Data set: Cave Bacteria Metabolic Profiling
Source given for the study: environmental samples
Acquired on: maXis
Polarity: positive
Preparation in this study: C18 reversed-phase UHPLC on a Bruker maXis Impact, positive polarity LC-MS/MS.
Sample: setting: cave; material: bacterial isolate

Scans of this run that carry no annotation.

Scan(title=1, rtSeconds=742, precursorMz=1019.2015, mz=[117.0882,158.1246,175.1342,186.1211,206.1390,215.1281,215.1556,216.1655,264.1792,331.2571,349.2510,418.2871,447.2946,448.2756,453.5051,505.3243,535.3663,563.3696,564.3812,620.4360,621.4164,623.4252,625.2877,661.4572,679.4582,719.4980,735.4653,737.5064,795.5464,796.5356,853.6081,854.5878,911.6386,969.6723,1016.2278,1019.2098], int=[7.5,8.8,7.0,7.7,5.8,6.8,8.1,5.8,9.8,6.8,7.7,6.1,13.2,7.0,7.3,10.5,5.6,29.3,11.9,6.2,10.3,5.6,5.8,5.9,5.6,5.9,6.3,7.0,13.0,6.0,13.8,7.9,5.6,10.4,9.0,100.0])

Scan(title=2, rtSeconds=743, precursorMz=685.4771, mz=[117.0911,131.0842,157.1025,186.1228,202.0627,244.1646,255.1533,309.2696,313.1948,313.7039,322.1960,342.7104,374.6715,375.2296,389.2556,409.2689,423.1960,438.7856,439.7813,466.3016,466.7953,467.3078,467.8066,487.3267,496.3165,496.8273,506.3297,525.8580,554.3657,564.3650,603.3940,604.8939,621.4248,642.4678,682.6104], int=[93.3,51.9,95.6,92.6,47.4,47.4,58.5,49.6,59.3,47.4,48.9,46.7,45.2,48.1,51.9,55.6,53.3,100.0,45.2,47.4,48.1,77.1,92.6,48.1,62.2,66.7,75.5,65.9,65.9,74.1,52.6,48.1,97.0,94.1,60.0])

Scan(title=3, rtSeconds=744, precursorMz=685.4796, mz=[117.0917,157.1199,174.0704,186.1260,244.1672,270.3174,273.1812,313.7052,323.7177,331.2140,351.2322,353.2520,374.2381,389.2514,390.2549,400.7580,409.2663,409.7693,438.7828,447.2960,449.2946,459.2802,466.7953,467.3102,467.8093,496.3283,496.8217,544.4975,553.3692,554.3689,621.4245,640.4157,642.4659,683.4409], int=[100.0,100.0,48.8,50.4,63.8,48.8,55.1,51.2,48.0,49.6,48.8,66.9,83.4,48.8,51.2,55.1,48.8,60.6,49.6,73.2,51.2,48.8,49.6,74.0,63.0,79.5,52.0,61.4,53.6,50.4,98.4,49.6,70.1,51.2])

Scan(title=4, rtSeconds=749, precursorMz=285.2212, mz=[105.0676,115.9634,116.9701,117.9604,118.9660,128.0648,135.0835,139.1107,147.1140,159.1177,163.1111,192.8729,193.8737,194.8700,202.8670,203.1374,204.1478,210.8837,212.8826,215.8876,217.8826,220.8709,228.8950,229.1603,230.8741,232.8672,233.9004,234.9072,235.8953,238.8769,240.8705,251.9053,256.8892,283.1721,283.2039,285.2195], int=[12.1,29.0,14.4,29.9,24.6,12.6,13.9,12.1,16.5,12.2,15.3,46.0,16.7,28.8,34.2,12.7,12.3,42.1,11.6,22.6,18.1,29.5,30.4,13.5,25.2,16.6,13.6,14.7,18.1,34.6,12.7,15.8,12.6,13.8,24.5,100.0])

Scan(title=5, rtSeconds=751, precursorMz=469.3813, mz=[95.0845,107.0862,124.0876,156.0231,160.9905,161.0863,199.0732,211.1488,214.2148,229.0561,234.2019,235.2464,241.0623,267.1761,269.0769,270.3076,271.1678,274.1842,283.1928,300.2650,335.2341,339.1432,339.1871,341.3100,348.1630,356.2733,359.1644,366.2776,394.2469,425.2964,426.2479,443.1936,466.5300,467.2335,467.5232,469.3831], int=[10.3,10.9,5.1,10.6,6.7,8.7,6.6,7.8,6.0,7.0,6.6,9.0,5.4,10.6,5.7,5.5,5.2,7.0,7.7,6.6,7.2,7.2,7.8,6.7,6.4,6.0,5.4,7.3,6.3,8.3,6.9,8.1,12.7,8.9,6.6,100.0])

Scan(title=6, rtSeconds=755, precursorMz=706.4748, mz=[81.0691,95.0864,117.0903,129.0722,137.1320,219.2184,237.2353,284.2578,334.2379,342.7253,380.7408,381.2486,409.2766,409.7532,409.8257,429.2811,430.2791,438.2195,438.7836,439.7980,447.2885,468.2907,495.2574,496.6500,534.4652,564.4169,609.3754,612.9134,641.9539,662.4258,664.4520,665.4542,666.4529,689.8804,694.1839,706.4838], int=[14.1,12.9,10.2,10.1,9.8,10.9,9.9,11.6,12.1,10.4,9.6,11.7,11.4,10.7,9.9,11.4,10.2,14.1,11.1,12.1,30.2,11.1,10.7,11.7,11.2,9.9,9.8,11.7,11.1,9.9,100.0,44.3,19.8,9.4,12.6,28.4])

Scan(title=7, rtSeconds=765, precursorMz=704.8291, mz=[99.0837,117.0905,121.0640,130.1631,157.1224,175.1337,233.1755,235.1400,292.2392,351.2347,380.2427,389.2501,390.2685,409.2625,438.2908,438.7945,447.2896,448.2901,458.8081,468.8252,496.3269,505.3308,535.4685,546.3876,553.3599,554.3660,554.3978,563.3680,579.3671,621.4191,641.4310,664.4507,665.4548,679.4502,700.5731,702.4860], int=[12.1,9.2,9.6,8.1,12.7,15.6,11.2,9.0,8.7,8.4,26.2,15.2,9.8,16.5,8.3,15.7,21.8,12.8,11.8,8.9,11.4,22.7,9.3,8.9,8.3,11.1,9.8,11.2,8.9,7.9,10.0,100.0,30.7,12.0,12.4,8.3])

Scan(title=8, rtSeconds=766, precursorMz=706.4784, mz=[99.0837,117.0937,186.1210,228.8188,233.1785,292.2494,323.2140,380.2383,380.7524,408.7549,409.2650,409.7647,437.2843,438.2875,438.7874,447.2913,448.2853,467.8076,468.3202,496.3303,496.8411,497.3109,505.3355,551.3220,553.3606,583.3782,621.4139,663.4468,664.4534,665.4548,667.4701,676.4823,699.0008,701.4993,704.7928,706.4807], int=[6.6,7.8,12.0,7.6,10.8,8.1,6.7,11.0,12.5,7.9,10.6,12.9,8.9,14.2,15.9,18.0,8.6,7.1,9.5,11.0,6.7,6.5,9.3,7.2,6.5,7.0,6.9,8.0,43.1,12.7,6.5,8.9,7.1,7.5,7.6,100.0])

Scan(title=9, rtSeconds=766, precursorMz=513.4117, mz=[120.0470,127.0748,133.0844,138.0508,166.0922,173.0940,175.0767,199.0706,204.0883,209.1081,211.1423,256.1357,256.2596,256.3043,261.1160,264.2280,283.2555,283.8226,287.2377,291.2241,298.9991,307.8071,326.8190,336.8121,361.2963,395.8157,398.2555,410.0717,450.2521,453.7300,470.3284,497.3375,511.2462,511.3271,511.3928,513.4110], int=[6.6,8.1,7.0,7.8,10.0,8.5,10.0,8.4,6.6,7.6,8.1,7.3,7.8,10.5,7.9,9.1,6.9,6.4,8.4,7.5,6.7,8.4,7.8,8.1,6.4,6.4,7.6,6.6,9.3,6.4,6.6,7.6,6.4,6.6,12.0,100.0])

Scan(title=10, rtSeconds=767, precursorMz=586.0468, mz=[125.9903,134.1021,150.0896,169.0952,192.0796,203.0842,223.1147,226.9792,246.9171,247.9344,259.0195,282.2241,287.9463,289.9450,289.9872,305.2213,311.9463,348.1860,349.9960,352.0280,373.0035,392.0283,398.2951,403.1415,412.0099,414.0257,433.9913,455.9850,473.9909,475.9940,477.9893,539.9990,558.0135,559.0239,573.8016,586.0421], int=[7.5,6.7,7.0,7.8,7.9,7.7,9.1,7.0,10.9,6.9,7.5,7.4,7.5,9.8,6.5,6.5,8.6,7.3,7.0,9.0,7.7,7.0,6.9,8.2,9.1,7.0,7.3,16.2,8.4,31.7,8.1,7.3,100.0,17.0,9.9,34.2])

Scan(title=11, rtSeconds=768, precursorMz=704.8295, mz=[87.0457,133.0843,157.1051,174.0708,186.1243,197.1150,215.1420,248.2099,342.2202,371.2477,380.2512,387.2493,389.2459,389.2765,429.2838,438.2889,447.2891,467.3041,467.8029,490.2877,496.3305,496.8279,555.3815,561.3944,578.4247,583.8847,603.3986,613.4209,621.4105,622.4197,663.4603,664.4529,665.4593,666.4572,679.4542,680.4695], int=[14.6,12.7,13.1,16.3,22.7,12.7,17.2,12.5,16.1,22.3,13.1,12.5,19.3,14.2,16.3,20.6,12.9,23.0,21.9,13.3,47.0,22.5,14.4,12.5,13.3,18.3,21.0,12.7,26.8,17.8,14.8,100.0,48.9,21.0,24.7,13.7])

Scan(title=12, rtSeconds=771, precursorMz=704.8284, mz=[89.0564,117.0944,119.0884,157.1037,175.1317,187.1256,228.8248,244.1625,273.1856,313.2219,332.2094,380.2386,389.2481,409.2650,429.2814,438.2822,438.7842,439.1940,447.2913,448.2988,467.3117,496.3241,496.8279,503.3135,505.3318,525.3622,563.3729,583.8865,620.4053,621.4085,664.4515,665.4588,666.4446,670.4517,691.5630], int=[12.6,17.9,12.1,24.5,17.2,12.2,13.4,11.9,13.1,12.9,11.8,17.9,20.5,20.9,14.7,15.9,12.6,12.9,32.4,14.4,21.2,16.7,14.9,11.6,25.8,17.4,21.7,18.9,12.1,21.7,100.0,26.5,23.2,17.4,19.2])

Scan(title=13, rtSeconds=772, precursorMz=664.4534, mz=[109.0990,115.0538,136.0611,137.0785,159.0920,163.0754,170.0995,209.1165,213.0875,244.0826,247.1988,283.2735,311.2850,354.2316,383.1400,396.2180,396.3376,412.4496,420.2204,438.2260,439.2019,495.2659,496.2677,511.3896,551.3271,552.3348,553.3464,555.8411,566.3080,607.3893,608.3917,620.4210,621.4297,646.4613,662.4379,664.4532], int=[1.2,1.3,1.8,1.4,1.2,1.4,1.2,1.1,1.2,1.3,1.2,1.1,1.1,1.2,1.8,4.1,1.1,1.1,2.7,8.7,3.9,5.7,5.7,1.1,4.0,3.5,1.1,1.1,1.1,1.4,1.4,3.6,4.3,1.1,3.0,100.0])

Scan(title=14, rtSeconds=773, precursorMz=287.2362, mz=[95.0865,115.9622,117.9601,119.0845,131.0886,147.1141,149.1316,154.0802,159.1191,160.0864,161.1300,171.1188,192.8719,193.8731,194.8688,200.1544,202.8679,204.8643,210.8828,212.8788,215.1429,215.8888,216.8851,217.8855,222.8670,227.1788,230.8875,232.8679,233.9012,234.8551,235.8957,238.8813,240.8741,243.8864,285.2204,287.2362], int=[33.6,71.3,22.8,27.5,25.2,41.3,26.6,31.9,26.8,23.5,29.8,26.1,100.0,23.1,40.8,21.7,34.5,33.6,26.1,43.4,21.0,22.1,24.5,26.6,23.5,23.1,42.0,33.8,36.4,25.4,37.5,26.8,36.1,23.1,79.0,57.6])

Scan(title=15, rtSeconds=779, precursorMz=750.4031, mz=[87.0550,121.0640,133.0843,173.1332,193.1141,251.0836,284.2648,287.1442,288.9997,290.2547,318.3012,333.0688,376.2318,398.2594,406.3207,416.1762,495.2643,496.2896,532.3357,551.3271,629.5287,663.4399,664.4542,666.6539,688.3314,693.3511,706.3787,709.2278,709.3762,710.3827,710.4728,711.0553,711.3786,712.3785,713.3729,716.3868], int=[6.0,5.5,4.9,5.9,4.5,4.8,4.6,5.8,5.7,4.1,5.6,5.7,4.1,6.2,5.1,4.4,5.6,4.2,5.1,4.3,7.3,4.1,4.1,4.8,4.1,6.1,4.3,5.4,100.0,82.9,6.7,5.1,42.4,18.4,5.7,4.3])

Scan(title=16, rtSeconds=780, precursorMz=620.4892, mz=[115.0857,124.0063,125.9929,214.9924,248.9790,269.9346,287.9501,289.9420,290.9258,291.9385,311.9460,331.9530,333.9480,334.2402,335.2439,351.9568,352.2494,353.2526,373.9680,393.9697,395.9665,411.9800,413.9752,415.9709,455.9870,457.9806,475.9915,477.9876,478.9811,519.9962,540.0047,541.0037,558.0146,559.0182,584.4698,602.4763], int=[4.7,6.0,4.8,5.1,5.2,4.5,5.2,5.7,5.3,4.5,5.5,17.2,6.2,29.0,4.7,11.5,23.9,6.4,4.3,21.6,5.2,3.8,14.0,17.6,19.6,8.3,21.4,36.3,4.0,4.0,100.0,12.5,26.8,3.7,3.8,5.0])

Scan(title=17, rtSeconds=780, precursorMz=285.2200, mz=[103.0542,115.9623,116.9711,126.9676,143.0883,171.1149,174.8629,183.1195,187.8754,189.1260,192.8725,193.8741,194.8666,202.1384,202.8669,204.8619,210.8836,211.8821,212.8771,215.8875,216.8928,217.8827,220.8703,222.8621,228.8918,230.8671,230.8872,231.1787,232.8635,233.8973,235.8950,238.8773,240.8774,261.8963,283.2066,285.2221], int=[14.1,67.6,40.6,34.8,15.7,14.3,24.0,26.6,15.8,18.3,53.9,14.7,51.1,16.1,37.2,15.4,72.1,19.4,25.4,62.2,18.2,22.4,22.1,24.8,37.6,17.4,39.0,19.4,16.0,22.3,22.1,36.5,21.5,14.0,24.8,100.0])

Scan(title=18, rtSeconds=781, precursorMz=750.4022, mz=[185.0081,193.1858,219.1391,292.2357,317.2735,322.9959,352.2561,355.2238,388.2982,397.1612,425.3704,438.1491,496.2518,539.7356,551.3281,589.2308,607.3889,608.3867,621.4320,629.5356,640.9122,664.4547,690.8210,691.3696,693.3412,695.3453,706.4060,709.3787,710.3810,710.8469,711.2034,711.3762,712.3791,713.3757,748.5820,750.3941], int=[3.6,4.4,3.9,4.7,4.0,4.2,3.5,3.8,4.1,4.0,6.3,6.4,3.8,3.7,5.3,3.8,5.1,3.8,5.0,3.6,4.4,6.7,4.1,3.6,3.8,5.3,3.6,100.0,42.8,3.8,3.9,45.7,21.8,6.6,4.0,3.6])

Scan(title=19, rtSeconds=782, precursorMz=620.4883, mz=[168.0014,252.2702,269.9357,274.9321,287.9465,289.9424,290.9244,291.9374,309.9478,311.9497,329.9553,331.9521,334.2390,335.2422,351.9585,352.2498,352.9408,353.2534,371.9646,373.9647,393.9699,413.9735,414.9728,415.9707,416.9598,455.9862,457.9825,475.9920,477.9880,478.9849,540.0051,541.0085,558.0153,584.4684,602.4817,603.4868], int=[4.2,4.4,4.5,4.3,6.5,6.0,3.8,4.4,6.0,4.1,4.7,14.5,21.6,7.5,9.5,19.3,4.5,4.6,3.9,4.5,25.3,13.8,3.8,12.1,3.8,21.6,5.1,17.4,32.1,3.9,100.0,16.5,32.2,4.2,4.4,4.6])

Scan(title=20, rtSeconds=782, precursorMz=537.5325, mz=[117.0667,132.0978,147.1092,161.0813,169.0176,170.0554,187.9722,190.0902,209.1510,212.1427,239.0052,246.1628,256.2612,257.2708,265.1980,280.0011,281.2968,282.2775,283.2501,283.2846,284.2613,284.2924,299.3045,300.3082,310.3088,311.2977,323.2245,328.3297,337.1476,343.3329,381.7923,495.8465,534.3460,534.5298,535.3209,537.5363], int=[5.7,5.5,6.3,4.9,5.1,4.9,5.2,6.7,6.1,5.5,4.9,7.2,7.5,5.5,5.0,5.7,15.1,100.0,5.3,19.8,10.6,12.6,40.6,8.4,5.9,7.0,6.7,5.5,8.2,5.1,5.7,5.9,6.1,7.6,32.6,7.5])

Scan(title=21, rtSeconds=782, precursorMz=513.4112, mz=[95.0807,101.0721,115.0879,135.0174,149.0224,153.1268,177.0573,193.0698,193.1554,195.1329,201.0148,233.1597,256.2661,257.0971,259.2625,283.2668,287.2315,293.1912,316.2510,339.2129,355.9171,356.9679,382.8145,391.1234,408.7923,414.0053,424.7965,425.0629,425.2473,465.8340,483.2706,510.2934,510.7065,511.3452,511.3806,513.4122], int=[11.3,6.9,6.9,6.5,10.0,8.5,6.8,9.0,6.3,6.6,10.2,7.4,7.2,8.1,6.8,8.2,6.3,8.5,8.1,6.5,5.9,7.7,9.9,7.7,6.3,8.2,6.8,7.4,7.7,8.4,6.9,6.2,7.7,6.5,7.4,100.0])

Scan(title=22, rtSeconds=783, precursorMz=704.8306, mz=[87.0457,99.0817,108.0861,117.0947,186.1263,206.1435,215.1439,244.1616,247.8310,273.1813,302.2025,327.1962,343.7271,349.2585,368.1899,371.2349,375.2336,380.1747,409.2519,438.2809,439.1986,447.2904,448.2776,466.8127,551.3217,563.4070,603.4040,607.3983,621.4108,642.9316,664.4533,664.5580,665.4587,666.4360,679.4647,699.9675], int=[12.6,10.5,14.1,11.6,26.1,12.4,12.8,11.5,11.8,12.4,12.2,12.4,11.5,10.9,10.9,12.6,10.7,10.9,12.6,11.8,14.6,13.3,11.1,16.6,11.1,11.1,12.8,18.9,12.9,11.8,100.0,14.6,34.6,14.4,11.3,12.6])

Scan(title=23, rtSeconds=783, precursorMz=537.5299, mz=[119.0515,125.0861,134.0721,135.0890,136.0797,158.0632,191.1083,194.8498,206.0066,213.1137,219.2480,245.7918,253.8280,279.9579,281.2959,282.2785,283.2823,283.3170,284.2823,299.3048,300.3139,302.9785,307.2526,311.2881,312.3395,317.9465,318.7815,365.0310,383.8146,411.3121,412.2035,439.8566,444.2531,493.4262,535.3214,535.3942], int=[4.5,3.6,4.2,4.2,4.2,3.4,3.6,3.3,4.0,3.5,4.4,3.9,4.4,4.2,8.9,100.0,26.3,6.7,3.5,27.2,4.3,4.4,3.7,4.4,5.2,3.9,4.5,3.8,3.8,4.5,3.7,3.7,3.5,3.5,16.0,5.9])

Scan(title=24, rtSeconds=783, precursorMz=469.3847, mz=[87.0624,101.0722,121.0661,135.0752,161.9630,165.0844,184.0252,185.0080,189.9970,191.1138,198.0117,201.0948,216.1159,221.1446,227.1049,237.1222,243.0664,245.1067,275.1957,314.2464,314.8175,325.1500,335.1650,339.1946,346.1599,369.1517,391.2257,408.1817,411.3403,416.3098,425.2515,454.4540,463.3961,466.5365,467.5344,469.3852], int=[13.7,12.8,9.6,8.8,9.8,8.4,9.1,7.5,9.5,9.8,8.6,15.1,11.4,9.6,10.5,9.6,8.6,8.6,10.2,7.9,6.8,8.9,8.1,11.9,10.5,8.2,7.7,6.8,7.4,7.0,7.9,8.1,7.5,8.6,8.4,100.0])

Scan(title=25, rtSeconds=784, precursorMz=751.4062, mz=[121.0661,135.1168,161.0827,277.2472,335.2609,351.0775,392.2525,429.2862,440.2068,447.1486,471.1663,598.3854,609.3968,629.5101,630.5159,645.3734,653.1372,664.4467,693.3578,693.5298,697.4141,706.1499,709.1533,709.2388,709.3762,710.3790,710.4837,711.3781,711.4659,712.1843,712.3821,713.0917,713.3721,714.3537,715.3759,749.5052], int=[5.4,3.6,3.0,3.2,2.9,3.5,2.9,3.4,4.0,3.8,3.4,3.6,3.9,3.0,3.8,3.0,2.9,6.0,3.7,2.9,3.9,3.1,3.1,3.6,100.0,35.5,3.6,49.5,6.5,4.1,20.6,3.4,6.6,3.1,3.0,3.4])

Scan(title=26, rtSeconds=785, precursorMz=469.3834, mz=[95.0807,105.0656,137.0739,152.0048,164.1484,166.0973,175.1029,177.0125,177.1262,193.0947,199.1126,200.1545,223.0939,226.1743,257.0972,263.1949,266.1895,269.1326,270.1183,291.9673,299.1331,300.2101,302.1937,352.2480,365.3046,386.2838,389.3409,398.3030,409.6932,425.3787,426.4206,428.1587,466.5327,467.3026,467.5321,469.3848], int=[8.9,8.1,7.3,7.5,6.7,8.7,7.0,6.9,8.6,8.6,7.6,9.5,6.9,7.2,7.0,11.2,6.7,8.1,9.4,7.8,7.0,8.7,7.6,7.0,9.2,8.3,8.7,6.9,7.0,8.7,7.5,9.2,30.1,8.4,18.2,100.0])

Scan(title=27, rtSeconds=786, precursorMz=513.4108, mz=[119.0841,121.0684,137.0949,138.0578,147.1213,159.1221,163.1491,171.1277,177.1685,181.0845,186.0722,188.0786,190.9985,212.1428,213.1399,214.1160,218.1575,256.2681,257.1833,266.1344,270.2457,275.2754,276.0967,288.1386,311.2937,325.8099,383.2270,403.8282,435.1171,457.8122,459.4681,467.8442,468.2656,470.3713,511.3134,513.4098], int=[8.1,7.8,7.3,11.8,7.3,9.1,9.3,7.5,8.3,8.6,9.4,8.0,10.5,9.1,9.9,9.1,5.9,6.4,6.2,6.4,10.5,5.7,15.0,6.7,6.4,7.7,6.5,6.2,6.5,8.0,5.9,6.9,7.2,8.0,6.2,100.0])

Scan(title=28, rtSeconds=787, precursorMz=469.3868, mz=[105.0698,131.0878,148.0849,161.1345,163.1060,172.9816,181.0936,189.1351,203.0503,207.1753,210.1874,236.0920,244.9918,249.1315,251.1215,253.1291,255.1029,256.1007,257.1452,259.0452,261.1546,269.1555,275.0937,301.2133,325.1968,338.3644,339.1583,361.1415,373.1576,375.2398,409.3998,422.2607,466.5261,467.1095,467.5523,469.3858], int=[14.4,7.2,8.9,7.9,6.5,8.1,10.8,7.4,7.0,6.8,11.6,10.3,11.5,10.4,7.9,7.7,7.7,9.8,9.2,11.0,9.2,9.6,7.7,7.5,8.9,8.1,7.0,7.5,6.3,7.0,8.2,12.5,9.4,8.1,15.8,100.0])

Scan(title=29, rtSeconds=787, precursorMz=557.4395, mz=[109.1054,111.1203,114.0892,143.0795,144.1469,150.0897,166.0903,173.1254,211.0239,211.1459,213.1226,231.0946,243.1007,246.0508,250.2088,259.1220,282.1608,305.1867,353.3944,360.1822,385.2962,386.2683,390.3380,421.3422,427.3203,440.6536,443.2234,476.2962,477.0082,494.3588,541.5015,554.4928,555.2982,555.3685,555.6168,557.4366], int=[13.7,17.5,11.1,9.7,10.6,7.8,13.0,11.3,7.6,8.5,8.0,8.2,8.3,9.0,8.9,7.3,9.0,8.2,7.5,6.2,7.5,6.6,7.1,6.9,9.0,8.9,9.9,7.6,10.9,6.1,7.6,10.2,6.2,6.6,7.8,100.0])

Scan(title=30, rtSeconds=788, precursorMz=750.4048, mz=[87.0551,88.1117,132.1048,177.1097,200.9682,211.1279,237.2357,247.2041,459.2980,586.5421,597.0885,607.3929,622.2058,629.5079,663.4454,664.4456,666.4438,693.3568,706.4042,708.2386,708.9155,709.0579,709.3797,709.9993,710.3833,710.5021,711.3773,711.6398,712.1923,712.3831,712.8377,713.3848,714.1279,714.8948,715.8181,716.3121], int=[2.1,1.5,1.4,1.8,1.6,2.1,2.3,2.0,1.5,1.6,2.0,2.1,1.9,2.2,2.0,2.6,2.1,1.7,1.6,1.8,1.9,2.3,100.0,1.7,52.1,1.9,64.3,2.0,1.5,22.3,1.7,4.5,1.6,2.0,1.6,1.6])

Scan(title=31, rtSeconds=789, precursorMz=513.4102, mz=[89.0583,116.1481,137.0322,166.0513,180.1736,209.0621,209.1570,211.1481,225.1325,228.8670,235.0852,254.9444,256.2669,274.2768,275.2751,277.1251,278.1319,283.2569,317.2065,330.2888,338.3462,367.1346,381.2725,408.7808,409.0627,411.8327,451.8058,465.4485,466.2637,473.2645,478.0461,510.4826,510.5500,510.5904,511.3183,513.4122], int=[9.7,12.0,9.4,5.8,12.0,8.3,8.7,14.0,13.1,6.5,5.8,12.5,18.7,7.8,9.5,7.1,7.8,10.8,10.4,6.9,10.4,8.5,6.2,6.2,6.5,9.0,7.4,6.5,8.1,10.8,7.4,8.3,6.4,8.8,7.8,100.0])

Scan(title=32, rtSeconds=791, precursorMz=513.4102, mz=[118.0928,151.0580,165.0539,199.0230,205.1091,218.2516,225.0788,229.1527,237.1316,256.2626,257.1930,269.1426,283.2604,284.2616,287.8318,312.2275,324.8206,334.1872,336.7977,363.7790,382.0491,412.6802,425.2683,426.2281,433.1584,436.4203,439.2153,471.2170,478.3069,487.4138,498.4598,499.3478,511.4576,513.4103], int=[7.1,6.9,5.7,5.6,9.8,5.7,5.9,7.4,5.9,8.9,6.2,7.7,7.9,4.8,9.5,8.5,4.7,5.7,9.2,6.0,11.2,10.6,6.6,8.0,5.3,5.9,5.0,7.1,5.3,5.0,5.7,6.0,4.8,100.0])

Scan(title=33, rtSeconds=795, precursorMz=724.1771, mz=[87.0439,115.0795,147.1165,158.1259,176.1462,186.1235,195.1081,228.8128,248.1787,282.1909,313.1962,342.2181,351.2251,363.2031,380.7525,382.2667,389.2536,409.2744,409.7618,447.2823,458.8047,481.2326,495.2559,496.3339,496.8380,524.3358,525.8473,526.3557,555.3707,555.8829,564.3846,603.9028,620.4319,663.4429,698.4413,722.5871], int=[32.0,32.0,35.6,36.1,37.1,32.5,33.5,36.1,47.9,33.5,37.6,34.0,32.0,46.9,43.3,32.0,63.9,42.3,32.0,37.6,33.5,34.0,55.2,100.0,33.5,32.5,33.0,34.0,42.8,38.1,36.1,34.5,35.6,34.5,33.5,48.5])

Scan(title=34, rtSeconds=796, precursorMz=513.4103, mz=[88.0781,135.0245,139.0593,158.9994,192.7718,195.0998,198.2190,199.0735,208.1062,213.1400,215.1313,215.1820,223.2337,237.2571,254.1355,269.7951,281.1867,283.2611,307.7967,308.8089,310.1866,311.2869,312.2942,318.7905,361.7878,367.8853,376.9340,392.1584,403.1418,415.0378,439.8862,468.8425,497.2934,505.8553,510.3299,513.4084], int=[9.2,8.2,9.5,9.9,19.6,9.9,9.0,10.1,8.6,10.3,11.4,8.4,7.3,8.4,7.0,9.2,9.3,9.5,10.3,12.5,6.8,9.9,8.4,8.2,11.7,12.1,14.5,7.5,6.8,7.7,7.3,7.0,9.2,8.6,9.0,100.0])

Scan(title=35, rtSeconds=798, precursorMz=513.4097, mz=[111.0428,187.0307,212.1748,213.1197,213.1604,229.2310,241.0843,256.2625,257.2696,262.8567,264.9232,266.1703,271.1453,279.1739,283.1133,283.2685,286.1381,291.8012,303.1519,327.0708,338.3426,385.3783,397.2013,427.3533,428.7927,443.9814,466.2852,468.2966,469.2602,470.2812,484.4912,496.3320,508.7103,511.1970,511.3004,513.4115], int=[11.0,8.9,6.3,9.5,7.3,5.7,8.2,7.5,8.6,9.9,5.2,6.5,11.5,7.5,6.2,8.6,6.3,6.7,7.2,6.5,6.3,9.3,5.0,6.3,7.7,5.6,6.0,7.3,5.3,7.9,6.2,5.0,6.0,7.2,8.2,100.0])

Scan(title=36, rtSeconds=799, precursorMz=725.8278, mz=[117.0902,137.1346,166.1333,175.1301,195.0070,215.1704,302.2148,320.9134,322.7034,331.2057,351.7561,380.2344,389.2494,400.1700,408.2666,409.2668,409.7661,429.2909,438.2859,462.1353,466.2981,496.3351,505.3332,537.4573,551.3334,554.3449,555.3921,563.3734,612.9253,621.4138,641.4263,664.5109,679.4588,681.4681,686.4714,725.8256], int=[10.0,6.9,7.2,10.8,12.7,8.1,7.8,7.2,8.4,7.4,7.8,11.1,10.1,7.1,9.3,7.0,6.9,7.3,7.0,7.3,6.8,14.1,7.5,8.4,6.8,7.1,6.9,12.6,9.0,7.9,7.4,8.0,12.2,8.7,7.4,100.0])

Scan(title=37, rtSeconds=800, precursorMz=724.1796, mz=[157.1083,215.1500,233.1773,255.1506,273.1883,285.1773,291.2141,342.2386,350.2256,353.2377,371.2383,380.2527,388.2401,409.2700,438.2926,438.7851,467.3131,467.8088,495.2638,496.3276,497.3295,505.3374,525.3481,525.8545,553.8567,554.3948,554.8582,555.3590,563.3755,583.3964,642.9375,679.4574,681.4637,708.3869,721.4612,721.5787], int=[45.4,34.2,53.2,40.5,70.3,34.6,32.2,32.7,42.9,37.1,41.9,34.2,50.7,100.0,34.2,67.8,87.3,60.5,69.3,59.0,33.2,36.6,46.3,57.6,33.2,42.4,60.0,36.1,44.4,70.8,32.7,39.5,35.6,36.1,42.9,34.2])

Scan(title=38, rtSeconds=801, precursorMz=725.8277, mz=[117.0922,175.1347,194.9995,302.2021,313.1946,351.7226,379.2506,380.2501,381.1133,408.2658,447.2888,448.2891,467.3065,467.8090,468.3110,487.3179,496.3282,507.3377,512.1459,525.8510,563.3649,583.3805,611.3950,621.4364,669.4550,686.4359,719.5032,720.9276,721.1090,725.8247], int=[17.9,10.4,11.5,6.5,10.8,6.6,7.3,7.8,8.0,6.7,9.8,7.1,15.6,12.9,9.2,7.3,10.6,6.7,7.3,6.7,11.7,11.9,7.1,7.8,7.0,8.3,7.5,6.5,6.4,100.0])

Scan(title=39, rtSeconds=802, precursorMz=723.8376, mz=[99.0816,117.0862,157.1003,186.1279,233.1753,273.1884,293.1815,331.2049,342.2184,343.2102,352.2372,389.2486,390.2649,409.2643,430.2965,438.2823,438.8036,439.2946,447.2978,448.2975,462.1401,467.3084,467.8116,481.1399,496.3219,496.8369,503.3236,505.3290,525.8506,563.3724,564.3708,583.3820,621.4230,670.9417,706.9911,720.8635], int=[27.6,30.2,44.8,28.4,25.0,26.9,28.7,28.4,29.9,27.6,25.0,100.0,41.8,25.8,25.8,60.1,37.3,32.1,27.6,44.4,38.1,66.4,37.7,26.9,52.6,34.3,36.9,36.2,32.5,27.2,26.9,32.5,43.3,35.4,28.7,32.5])

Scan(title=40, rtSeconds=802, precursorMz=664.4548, mz=[131.0514,137.0664,151.0849,211.1309,211.2117,219.1697,233.2268,244.1060,247.2184,291.2379,313.1449,352.3118,357.2464,396.2139,397.2159,420.2169,438.2253,439.1916,439.2237,458.3061,491.2878,495.2635,496.2701,529.4426,533.4787,547.4850,551.3195,552.3795,616.4233,620.4280,621.4315,645.5408,657.5860,659.3610,661.4929,664.4547], int=[1.0,1.7,1.2,0.9,1.0,1.2,1.1,0.9,0.9,0.9,0.9,1.0,1.0,6.4,2.1,1.6,7.6,1.0,2.2,1.1,0.9,2.8,1.0,1.0,1.5,1.0,1.2,1.0,1.0,3.0,2.1,0.9,1.1,1.0,0.9,100.0])
